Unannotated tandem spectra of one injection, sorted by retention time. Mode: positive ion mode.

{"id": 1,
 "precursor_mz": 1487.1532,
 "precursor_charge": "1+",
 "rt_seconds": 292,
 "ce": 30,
 "mz_values": [86.0965, 124.9999, 184.0735, 705.5909, 782.5712, 1487.1406],
 "intensity_values": [7, 4, 100, 6, 10, 3]}

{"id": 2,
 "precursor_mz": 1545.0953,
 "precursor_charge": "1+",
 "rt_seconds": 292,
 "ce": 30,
 "mz_values": [86.0965, 124.9998, 184.0735, 185.0768, 304.1946, 782.5724, 783.5700],
 "intensity_values": [10, 3, 100, 7, 3, 11, 11]}

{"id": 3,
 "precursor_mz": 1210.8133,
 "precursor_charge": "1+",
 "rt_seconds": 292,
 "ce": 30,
 "mz_values": [203.1068, 219.1743, 259.1695, 304.1941],
 "intensity_values": [12, 4, 100, 3]}

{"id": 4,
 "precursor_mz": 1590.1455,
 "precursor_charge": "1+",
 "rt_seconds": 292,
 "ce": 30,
 "mz_values": [86.0965, 124.9999, 184.0734, 782.5692, 808.5851, 1590.1444],
 "intensity_values": [11, 6, 100, 11, 11, 4]}

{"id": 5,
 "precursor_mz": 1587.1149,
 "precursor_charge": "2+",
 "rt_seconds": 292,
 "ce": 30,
 "mz_values": [71.0732, 86.0965, 89.3912, 89.5026, 95.0857, 146.9818, 184.0742, 198.0894, 304.2213, 313.2745, 489.2420, 599.5060, 600.5084, 621.4857, 621.6016, 622.4886, 745.4779, 746.4810, 796.5850, 804.5516, 805.5550, 1587.1147],
 "intensity_values": [5, 46, 3, 2, 4, 64, 4, 11, 4, 9, 4, 9, 6, 98, 2, 75, 49, 32, 2, 100, 91, 52]}

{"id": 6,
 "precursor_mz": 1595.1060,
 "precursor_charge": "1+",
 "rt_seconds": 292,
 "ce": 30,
 "mz_values": [86.0964, 125.0004, 184.0734, 185.0771, 304.2209, 782.5694, 783.5742],
 "intensity_values": [11, 4, 100, 11, 3, 10, 10]}

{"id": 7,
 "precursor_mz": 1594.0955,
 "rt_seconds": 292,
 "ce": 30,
 "mz_values": [86.0965, 124.9997, 184.0734, 185.0768, 186.0775, 304.2088, 782.5704],
 "intensity_values": [11, 6, 100, 7, 4, 2, 11]}

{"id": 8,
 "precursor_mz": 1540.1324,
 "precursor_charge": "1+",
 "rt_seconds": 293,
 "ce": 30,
 "mz_values": [86.0965, 124.9999, 184.0734, 758.5698, 782.5698, 1540.1312],
 "intensity_values": [11, 5, 100, 5, 6, 4]}

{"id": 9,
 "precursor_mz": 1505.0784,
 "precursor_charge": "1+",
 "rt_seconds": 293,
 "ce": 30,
 "mz_values": [86.0967, 125.0000, 184.0734, 185.0770, 304.1889, 304.2291, 782.5677, 783.5710],
 "intensity_values": [10, 6, 100, 5, 3, 4, 12, 9]}

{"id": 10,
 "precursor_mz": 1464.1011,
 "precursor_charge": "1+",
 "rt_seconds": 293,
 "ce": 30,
 "mz_values": [86.0964, 125.0001, 184.0735, 185.0774, 304.2288, 732.5544, 733.5573],
 "intensity_values": [10, 5, 100, 6, 2, 19, 17]}

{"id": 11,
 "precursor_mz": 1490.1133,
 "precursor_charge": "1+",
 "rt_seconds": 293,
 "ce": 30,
 "mz_values": [86.0965, 124.9998, 184.0734, 732.5532, 758.5675, 1490.1178],
 "intensity_values": [11, 6, 100, 10, 8, 6]}

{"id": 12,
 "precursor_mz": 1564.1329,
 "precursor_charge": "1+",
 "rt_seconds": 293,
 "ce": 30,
 "mz_values": [86.0965, 125.0000, 184.0735, 782.5696, 1564.1267],
 "intensity_values": [11, 6, 100, 21, 5]}

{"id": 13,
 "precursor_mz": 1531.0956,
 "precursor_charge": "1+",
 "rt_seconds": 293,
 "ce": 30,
 "mz_values": [86.0966, 125.0000, 184.0734, 185.0769, 782.5665, 783.5704],
 "intensity_values": [8, 5, 100, 4, 13, 7]}

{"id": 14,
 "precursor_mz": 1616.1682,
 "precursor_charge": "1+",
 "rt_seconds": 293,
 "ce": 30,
 "mz_values": [86.0965, 124.9999, 184.0734, 185.0770, 808.5848, 809.5884],
 "intensity_values": [13, 7, 100, 6, 8, 9]}

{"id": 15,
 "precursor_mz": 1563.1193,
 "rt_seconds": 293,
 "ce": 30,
 "mz_values": [71.0731, 86.0966, 146.9818, 184.0739, 198.0891, 304.2036, 597.4830, 598.4866, 621.4872, 622.4905, 647.5005, 721.4734, 722.4816, 745.4693, 746.4882, 754.5274, 780.5512, 781.5596, 804.5530, 805.5562, 830.5588, 831.5654],
 "intensity_values": [8, 71, 100, 23, 6, 15, 21, 15, 39, 29, 6, 6, 6, 17, 7, 7, 45, 31, 47, 33, 7, 6]}

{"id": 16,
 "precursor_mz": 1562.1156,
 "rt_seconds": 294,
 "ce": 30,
 "mz_values": [77.9482, 86.0964, 133.1013, 146.9817, 184.0724, 198.0887, 304.2217, 313.2768, 571.4677, 597.4847, 621.4828, 627.5314, 628.5312, 695.4561, 713.0167, 721.4743, 745.4733, 754.5330, 771.5006, 780.5485, 804.5506, 830.5640],
 "intensity_values": [5, 57, 5, 83, 8, 6, 25, 5, 7, 33, 52, 10, 6, 5, 6, 26, 25, 21, 8, 100, 96, 19]}

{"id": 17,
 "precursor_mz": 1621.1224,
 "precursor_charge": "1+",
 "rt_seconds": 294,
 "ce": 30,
 "mz_values": [86.0966, 125.0001, 184.0735, 185.0774, 304.2186, 758.5678, 808.5843, 809.5890],
 "intensity_values": [11, 5, 100, 6, 7, 7, 6, 7]}

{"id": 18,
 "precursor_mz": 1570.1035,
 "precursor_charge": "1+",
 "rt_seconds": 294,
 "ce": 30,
 "mz_values": [86.0965, 125.0000, 184.0735, 185.0767, 186.0778, 304.1981, 758.5732, 759.5756],
 "intensity_values": [7, 4, 100, 10, 3, 4, 10, 11]}

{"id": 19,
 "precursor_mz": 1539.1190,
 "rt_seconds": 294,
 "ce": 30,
 "mz_values": [71.0731, 81.0700, 85.1012, 86.0965, 86.8362, 95.0852, 109.1011, 146.9818, 184.0739, 198.0893, 304.2190, 465.2391, 575.5079, 576.5051, 597.4849, 598.4875, 721.4818, 722.4825, 773.5853, 780.5513, 781.5558, 1539.0991],
 "intensity_values": [5, 9, 2, 48, 3, 9, 3, 100, 17, 10, 9, 3, 17, 11, 52, 33, 33, 19, 2, 96, 90, 18]}

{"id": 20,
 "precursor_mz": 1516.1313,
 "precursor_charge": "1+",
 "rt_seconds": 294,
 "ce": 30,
 "mz_values": [86.0965, 124.9998, 184.0732, 758.5689, 1516.1307],
 "intensity_values": [10, 5, 100, 15, 4]}

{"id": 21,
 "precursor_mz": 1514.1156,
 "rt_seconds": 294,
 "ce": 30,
 "mz_values": [86.0965, 124.9999, 146.9820, 184.0735, 198.0889, 304.2123, 732.5516, 782.5678, 1514.1154],
 "intensity_values": [10, 5, 3, 100, 2, 3, 9, 9, 5]}

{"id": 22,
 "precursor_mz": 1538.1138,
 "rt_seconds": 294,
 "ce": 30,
 "mz_values": [71.0731, 81.0699, 86.0965, 86.7241, 95.0855, 109.1012, 146.9818, 184.0735, 198.0891, 304.2246, 465.2397, 575.5032, 597.4855, 721.4773, 772.5897, 780.5516, 1538.1139],
 "intensity_values": [3, 3, 22, 3, 3, 3, 43, 3, 4, 2, 2, 10, 37, 26, 3, 100, 12]}

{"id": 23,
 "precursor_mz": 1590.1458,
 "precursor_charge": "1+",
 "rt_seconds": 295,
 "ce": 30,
 "mz_values": [71.0731, 86.0965, 124.9999, 146.9820, 184.0735, 198.0894, 648.5065, 780.5526, 781.5574, 782.5683, 808.5877, 831.5687, 1590.1450],
 "intensity_values": [2, 16, 7, 6, 100, 2, 2, 3, 3, 12, 9, 3, 5]}

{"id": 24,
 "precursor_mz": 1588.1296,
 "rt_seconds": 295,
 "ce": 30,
 "mz_values": [71.0730, 81.0699, 86.0965, 92.2817, 95.0853, 146.9818, 184.0735, 198.0890, 304.1984, 339.2863, 489.2394, 575.4999, 597.4871, 625.5140, 647.4999, 721.4777, 771.4929, 772.5926, 780.5520, 830.3992, 830.5672, 1588.1387],
 "intensity_values": [4, 4, 37, 3, 4, 82, 10, 10, 5, 2, 3, 12, 30, 2, 51, 24, 27, 3, 93, 3, 100, 21]}

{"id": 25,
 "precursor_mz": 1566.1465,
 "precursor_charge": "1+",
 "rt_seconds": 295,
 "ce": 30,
 "mz_values": [86.0965, 124.9998, 184.0733, 185.0767, 186.0776, 758.5696, 759.5726, 760.5752, 808.5858, 809.5883, 810.5916],
 "intensity_values": [11, 6, 100, 12, 2, 3, 6, 3, 3, 5, 3]}

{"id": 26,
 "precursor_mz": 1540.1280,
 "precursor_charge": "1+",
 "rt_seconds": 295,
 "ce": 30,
 "mz_values": [86.0965, 124.9999, 146.9818, 184.0734, 598.4900, 758.5697, 780.5505, 781.5551, 782.5674, 1540.1265],
 "intensity_values": [13, 5, 5, 100, 2, 7, 2, 3, 9, 5]}

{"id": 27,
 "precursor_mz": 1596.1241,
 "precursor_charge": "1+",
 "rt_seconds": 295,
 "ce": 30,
 "mz_values": [86.0964, 184.0734, 185.0772, 304.2149, 758.5696, 759.5728],
 "intensity_values": [8, 100, 5, 5, 13, 13]}

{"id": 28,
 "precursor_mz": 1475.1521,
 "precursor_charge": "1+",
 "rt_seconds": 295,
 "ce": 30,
 "mz_values": [86.0965, 124.9997, 184.0735, 717.5887, 758.5684, 1475.1317],
 "intensity_values": [9, 5, 100, 5, 8, 3]}

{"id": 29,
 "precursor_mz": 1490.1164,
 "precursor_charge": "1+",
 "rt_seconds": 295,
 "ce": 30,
 "mz_values": [86.0965, 125.0000, 184.0734, 732.5542, 758.5690, 1490.1139],
 "intensity_values": [9, 5, 100, 10, 11, 7]}

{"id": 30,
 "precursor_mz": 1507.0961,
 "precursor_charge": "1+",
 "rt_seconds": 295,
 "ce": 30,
 "mz_values": [86.0965, 124.9999, 184.0733, 185.0766, 304.2007, 758.5706, 759.5707],
 "intensity_values": [8, 5, 100, 4, 3, 15, 5]}

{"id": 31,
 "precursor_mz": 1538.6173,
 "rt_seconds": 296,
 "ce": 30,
 "mz_values": [71.0731, 81.0700, 83.0855, 86.0965, 86.7242, 95.0856, 109.1012, 123.1166, 146.9818, 184.0738, 198.0888, 304.2129, 465.2372, 575.5038, 576.5103, 597.4854, 598.4888, 721.4774, 722.4819, 772.5818, 780.5512, 781.5552],
 "intensity_values": [6, 8, 3, 42, 3, 9, 3, 3, 90, 3, 8, 3, 5, 21, 4, 67, 14, 38, 11, 3, 100, 26]}

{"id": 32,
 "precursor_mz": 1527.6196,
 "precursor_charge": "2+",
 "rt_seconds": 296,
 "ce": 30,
 "mz_values": [86.0965, 125.0007, 146.9822, 163.0157, 184.0736, 198.0895, 304.1910, 304.2337, 478.3276, 502.3270, 503.3332, 575.5005, 597.4839, 721.4810, 758.5706, 780.5516, 781.5485, 1148.8237, 1516.1154, 1527.5974, 1538.0823, 1539.1123],
 "intensity_values": [32, 5, 14, 3, 100, 15, 7, 3, 12, 21, 3, 8, 13, 10, 12, 25, 7, 3, 6, 18, 6, 7]}

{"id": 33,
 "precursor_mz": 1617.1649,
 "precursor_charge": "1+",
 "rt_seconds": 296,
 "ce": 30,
 "mz_values": [86.0965, 124.9999, 184.0735, 185.0769, 808.5854, 809.5883, 1617.1743],
 "intensity_values": [13, 7, 100, 6, 15, 15, 7]}

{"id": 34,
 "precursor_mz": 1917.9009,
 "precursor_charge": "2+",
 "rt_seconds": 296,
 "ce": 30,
 "mz_values": [71.0730, 86.0965, 86.7245, 95.0856, 146.9819, 184.0736, 198.0899, 304.2096, 465.2405, 575.5057, 576.5065, 597.4861, 598.4874, 721.4779, 722.4851, 758.5762, 780.5508, 781.5536, 782.5556, 1538.1097, 1539.1073, 1540.0953],
 "intensity_values": [7, 42, 3, 6, 78, 23, 13, 11, 3, 19, 3, 69, 21, 59, 16, 4, 100, 38, 3, 32, 27, 7]}

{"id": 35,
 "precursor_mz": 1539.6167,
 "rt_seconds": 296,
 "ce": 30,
 "mz_values": [71.0730, 71.0856, 81.0699, 86.0965, 95.0857, 124.9999, 146.9818, 184.0734, 198.0889, 465.2371, 575.5037, 576.5063, 597.4855, 598.4885, 599.4923, 721.4764, 722.4803, 758.5699, 772.5834, 780.5511, 781.5549, 782.5641],
 "intensity_values": [5, 2, 4, 37, 5, 5, 65, 100, 7, 2, 9, 8, 30, 22, 3, 17, 15, 8, 2, 51, 47, 14]}

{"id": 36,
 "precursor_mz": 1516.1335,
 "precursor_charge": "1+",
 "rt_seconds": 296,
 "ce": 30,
 "mz_values": [86.0965, 124.9999, 184.0734, 758.5691, 1516.1324],
 "intensity_values": [10, 5, 100, 21, 6]}

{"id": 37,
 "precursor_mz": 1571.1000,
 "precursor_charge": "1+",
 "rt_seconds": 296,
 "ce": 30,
 "mz_values": [86.0966, 124.9997, 184.0735, 185.0769, 186.0777, 304.2104, 758.5695, 759.5732],
 "intensity_values": [10, 6, 100, 10, 3, 3, 11, 11]}

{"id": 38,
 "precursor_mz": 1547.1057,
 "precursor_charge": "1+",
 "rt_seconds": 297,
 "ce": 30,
 "mz_values": [86.0964, 124.9998, 184.0735, 185.0767, 304.1981, 713.7192, 758.5664, 759.5732],
 "intensity_values": [15, 3, 100, 7, 9, 2, 11, 11]}

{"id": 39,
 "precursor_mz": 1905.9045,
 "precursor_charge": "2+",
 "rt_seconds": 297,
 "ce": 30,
 "mz_values": [86.0965, 125.0001, 146.9818, 184.0735, 185.0772, 198.0891, 304.1996, 502.3265, 575.5039, 597.4853, 598.4886, 721.4747, 758.5694, 759.5655, 780.5499, 781.5536, 1516.1379, 1517.1406, 1538.1052, 1539.0807],
 "intensity_values": [16, 4, 12, 100, 4, 5, 4, 4, 3, 12, 3, 8, 10, 5, 15, 6, 7, 8, 4, 5]}

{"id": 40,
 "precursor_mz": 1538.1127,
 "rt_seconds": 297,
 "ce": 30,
 "mz_values": [71.0732, 81.0699, 86.0965, 86.7240, 95.0856, 109.1012, 146.9818, 198.0889, 465.2374, 575.5041, 597.4854, 721.4784, 772.5848, 780.5513, 1538.1115],
 "intensity_values": [4, 5, 27, 4, 5, 3, 62, 4, 3, 19, 56, 30, 4, 100, 12]}

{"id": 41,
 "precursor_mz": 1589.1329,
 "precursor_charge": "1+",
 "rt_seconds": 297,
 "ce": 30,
 "mz_values": [86.0964, 146.9819, 159.8727, 184.0736, 198.0892, 304.2036, 313.3767, 575.5035, 597.4845, 598.4871, 647.5034, 648.5051, 721.4774, 722.4840, 771.4922, 772.4960, 773.5821, 780.5551, 781.5562, 830.5689, 831.5770, 1589.1221],
 "intensity_values": [47, 100, 4, 8, 6, 22, 4, 9, 38, 22, 41, 33, 19, 15, 20, 17, 6, 62, 58, 44, 62, 24]}

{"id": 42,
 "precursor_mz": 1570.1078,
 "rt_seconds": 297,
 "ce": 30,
 "mz_values": [86.0965, 124.9997, 146.9816, 184.0734, 185.0771, 186.0781, 304.1995, 758.5690, 780.5507, 781.5525, 811.5928],
 "intensity_values": [11, 4, 3, 100, 8, 4, 2, 14, 3, 3, 2]}

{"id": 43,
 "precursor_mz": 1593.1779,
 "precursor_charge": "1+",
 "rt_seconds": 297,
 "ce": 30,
 "mz_values": [86.0966, 125.0000, 146.9817, 184.0735, 185.0771, 198.0886, 597.4818, 721.4792, 758.5642, 759.5759, 780.5485, 781.5554, 834.5911, 835.6025],
 "intensity_values": [14, 6, 5, 100, 6, 2, 3, 2, 4, 5, 5, 5, 4, 5]}

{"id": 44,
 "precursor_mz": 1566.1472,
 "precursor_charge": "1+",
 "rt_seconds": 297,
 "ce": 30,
 "mz_values": [86.0965, 124.9999, 184.0735, 758.5695, 808.5854, 1566.1448],
 "intensity_values": [11, 6, 100, 8, 8, 4]}

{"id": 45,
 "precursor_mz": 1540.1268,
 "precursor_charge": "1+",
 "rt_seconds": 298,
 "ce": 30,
 "mz_values": [71.0731, 86.0965, 125.0000, 146.9818, 184.0734, 198.0892, 597.4850, 598.4883, 599.4912, 721.4766, 722.4820, 758.5693, 780.5522, 781.5552, 782.5651, 1540.1255],
 "intensity_values": [2, 16, 5, 14, 100, 3, 6, 6, 3, 3, 4, 12, 9, 15, 20, 10]}

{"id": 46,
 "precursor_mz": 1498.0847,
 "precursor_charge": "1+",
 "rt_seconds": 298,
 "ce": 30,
 "mz_values": [86.0966, 125.0001, 184.0735, 304.2034, 758.5691],
 "intensity_values": [9, 5, 100, 2, 19]}

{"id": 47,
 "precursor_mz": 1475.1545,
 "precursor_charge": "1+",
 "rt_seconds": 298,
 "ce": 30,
 "mz_values": [86.0966, 124.9995, 184.0734, 717.5895, 758.5700, 941.6229, 1475.1466],
 "intensity_values": [8, 5, 100, 8, 11, 3, 6]}

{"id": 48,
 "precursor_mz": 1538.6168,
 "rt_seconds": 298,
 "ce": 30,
 "mz_values": [71.0731, 81.0699, 86.0965, 86.7241, 95.0856, 109.1016, 146.9818, 184.0735, 198.0889, 304.2031, 465.2411, 575.5035, 576.5116, 597.4854, 598.4880, 721.4782, 722.4823, 772.5809, 780.5513, 781.5552],
 "intensity_values": [4, 5, 34, 4, 6, 3, 67, 3, 6, 3, 4, 14, 3, 42, 8, 32, 6, 5, 100, 26]}

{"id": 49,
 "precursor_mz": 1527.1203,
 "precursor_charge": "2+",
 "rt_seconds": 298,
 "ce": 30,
 "mz_values": [86.0965, 97.6818, 104.1073, 112.9169, 146.9818, 184.0735, 192.8584, 198.0894, 304.2086, 313.2748, 478.3295, 502.3294, 597.4776, 599.5052, 721.4648, 758.5670, 780.5461, 786.7305, 1381.2710, 2042.4996, 2449.9238, 2666.9480],
 "intensity_values": [45, 5, 5, 4, 8, 100, 4, 18, 25, 5, 20, 37, 9, 28, 4, 4, 28, 4, 5, 4, 5, 4]}

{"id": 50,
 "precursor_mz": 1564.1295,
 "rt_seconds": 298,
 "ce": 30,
 "mz_values": [71.0731, 81.0702, 86.0966, 86.7248, 95.0855, 109.1016, 146.9818, 184.0733, 198.0884, 304.1961, 304.2340, 465.2365, 575.5034, 597.4853, 601.5168, 623.4985, 721.4830, 747.4951, 780.5507, 781.5527, 806.5685, 1564.1409],
 "intensity_values": [4, 10, 48, 3, 10, 3, 100, 23, 5, 5, 4, 6, 15, 39, 10, 44, 30, 21, 100, 9, 74, 23]}

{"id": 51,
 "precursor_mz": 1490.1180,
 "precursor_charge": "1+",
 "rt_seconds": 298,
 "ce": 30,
 "mz_values": [86.0965, 124.9992, 184.0734, 304.1956, 304.2308, 732.5535, 758.5683, 1490.1257],
 "intensity_values": [9, 4, 100, 3, 2, 13, 12, 10]}

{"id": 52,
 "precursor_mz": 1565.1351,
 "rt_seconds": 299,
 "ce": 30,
 "mz_values": [71.0732, 86.0965, 95.0856, 146.9818, 184.0732, 198.0893, 304.2270, 575.5023, 597.4845, 598.4885, 601.5182, 623.4969, 624.5031, 721.4739, 722.4800, 747.4926, 748.4968, 780.5515, 781.5547, 806.5662, 807.5692, 1565.1278],
 "intensity_values": [7, 44, 7, 100, 17, 8, 6, 8, 26, 14, 8, 24, 16, 11, 13, 15, 11, 36, 34, 38, 37, 15]}

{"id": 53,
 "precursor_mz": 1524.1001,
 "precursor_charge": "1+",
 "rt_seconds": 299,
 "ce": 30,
 "mz_values": [86.0965, 125.0000, 184.0735, 784.5908],
 "intensity_values": [8, 4, 100, 18]}

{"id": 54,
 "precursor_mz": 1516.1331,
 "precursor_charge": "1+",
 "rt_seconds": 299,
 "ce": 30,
 "mz_values": [86.0965, 124.9999, 184.0734, 758.5690, 1516.1246],
 "intensity_values": [10, 5, 100, 16, 5]}

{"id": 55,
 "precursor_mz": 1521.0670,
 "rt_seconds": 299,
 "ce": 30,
 "mz_values": [71.0728, 74.4647, 79.2894, 81.0695, 86.0964, 86.7246, 146.9817, 175.6516, 184.0730, 193.6702, 196.6809, 304.2019, 465.2470, 575.5010, 576.5093, 597.4869, 598.4852, 711.7242, 721.4765, 722.4934, 780.5521, 781.5543],
 "intensity_values": [3, 3, 3, 4, 38, 4, 99, 4, 60, 4, 4, 19, 4, 16, 6, 42, 34, 4, 32, 24, 100, 93]}

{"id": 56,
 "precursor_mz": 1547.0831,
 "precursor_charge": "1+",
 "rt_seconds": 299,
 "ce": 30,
 "mz_values": [81.0699, 86.0965, 87.1000, 89.6154, 95.0857, 97.1012, 124.9998, 146.9818, 184.0735, 185.0767, 186.0774, 304.1915, 304.2285, 601.5251, 602.5208, 623.5004, 624.5047, 747.4954, 748.4977, 758.5636, 806.5676, 807.5706],
 "intensity_values": [7, 45, 3, 3, 7, 3, 7, 88, 100, 16, 7, 4, 5, 12, 9, 39, 34, 30, 26, 3, 97, 96]}

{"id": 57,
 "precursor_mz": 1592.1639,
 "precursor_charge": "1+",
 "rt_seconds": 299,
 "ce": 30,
 "mz_values": [71.0729, 86.0965, 125.0001, 146.9816, 184.0733, 198.0888, 623.5013, 624.5054, 748.4980, 758.5735, 784.5877, 806.5663, 807.5691, 808.5800, 834.5947, 1592.1486],
 "intensity_values": [2, 17, 7, 12, 100, 2, 3, 4, 3, 4, 8, 7, 10, 12, 3, 6]}

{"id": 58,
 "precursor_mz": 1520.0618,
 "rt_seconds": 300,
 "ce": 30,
 "mz_values": [74.1578, 86.0965, 95.0851, 111.1373, 124.9991, 146.9820, 184.0735, 185.0767, 304.1817, 304.2240, 335.0703, 343.2182, 418.2590, 575.5018, 597.4861, 712.3267, 721.4822, 780.5504, 830.3115, 1442.7985],
 "intensity_values": [3, 35, 4, 4, 4, 60, 75, 13, 7, 15, 3, 3, 4, 7, 39, 4, 29, 100, 4, 4]}

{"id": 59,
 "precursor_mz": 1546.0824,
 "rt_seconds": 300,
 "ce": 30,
 "mz_values": [71.0730, 81.0699, 86.0965, 89.6145, 95.0855, 124.9999, 146.9818, 184.0735, 185.0771, 186.0776, 304.2254, 601.5193, 623.5016, 747.4940, 760.5685, 806.5668],
 "intensity_values": [3, 4, 24, 3, 3, 4, 42, 65, 11, 5, 4, 10, 32, 25, 5, 100]}

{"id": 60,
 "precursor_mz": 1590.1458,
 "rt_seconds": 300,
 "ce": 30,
 "mz_values": [71.0731, 81.0699, 86.0964, 95.0855, 109.1014, 146.9819, 184.0730, 198.0895, 304.1964, 601.5205, 623.5002, 747.4963, 806.3939, 806.5670, 1590.1406],
 "intensity_values": [3, 6, 31, 6, 2, 65, 14, 3, 6, 14, 47, 26, 3, 100, 11]}

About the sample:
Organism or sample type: Homo sapiens
MS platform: Thermo Q Exactive HF hybrid Orbitrap
Study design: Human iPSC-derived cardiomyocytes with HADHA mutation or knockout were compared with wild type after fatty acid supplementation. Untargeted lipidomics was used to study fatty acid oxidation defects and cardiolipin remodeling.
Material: iPSC-derived cardiomyocytes
Mass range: highmz
Genotype: wild type
Method: reversed phase C18, positive mode
Time: 12 days
Treatment: fatty acid supplementation
Title: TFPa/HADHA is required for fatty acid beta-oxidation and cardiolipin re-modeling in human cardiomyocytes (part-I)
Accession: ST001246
